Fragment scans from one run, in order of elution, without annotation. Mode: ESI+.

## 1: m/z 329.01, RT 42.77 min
# mass	rel. int.
98.9850	100
174.9929	34
176.9900	12
251.0014	5
252.9984	10

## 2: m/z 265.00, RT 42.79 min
# mass	rel. int.
223.9777	45
241.9884	100
256.0041	34

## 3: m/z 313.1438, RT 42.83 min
# mass	rel. int.
82.0584	4
85.9898	4
91.0551	100
110.0320	4
121.0617	5
149.0242	49
266.8905	4
272.9705	32

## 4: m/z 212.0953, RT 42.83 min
# mass	rel. int.
88.0766	10
90.0921	3
122.9555	2
161.1576	2
212.0960	100

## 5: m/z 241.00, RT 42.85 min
# mass	rel. int.
69.9549	4
101.0608	4
109.0314	5
115.0017	4
213.9937	100
223.9782	41
232.0039	66
237.9657	5

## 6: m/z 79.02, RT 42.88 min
# mass	rel. int.
61.0117	19
62.0195	3
63.9988	64
79.0222	100

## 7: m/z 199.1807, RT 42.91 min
# mass	rel. int.
69.0710	15
74.0975	100
100.0765	36
111.1175	11
199.1816	85

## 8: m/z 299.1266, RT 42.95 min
# mass	rel. int.
114.9028	8
130.9389	49
159.1268	7
187.0024	100
243.0645	13

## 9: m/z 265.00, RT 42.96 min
# mass	rel. int.
223.9777	45
241.9884	100
256.0040	31

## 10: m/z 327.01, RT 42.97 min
# mass	rel. int.
88.0770	3
98.9851	100
174.9930	53
251.0004	20

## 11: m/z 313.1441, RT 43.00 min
# mass	rel. int.
87.0189	4
91.0551	100
92.0584	5
149.0237	55
272.9709	38
274.0313	4

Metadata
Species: Mycobacterium_sp
MS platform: Q Exactive
Preparation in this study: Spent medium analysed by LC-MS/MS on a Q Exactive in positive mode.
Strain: URHB0044
Material: spent medium
Method: Q Exactive, positive mode, LC-MS/MS
Treatment: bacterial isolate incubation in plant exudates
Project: Avena isolates exudates uptake
Accession: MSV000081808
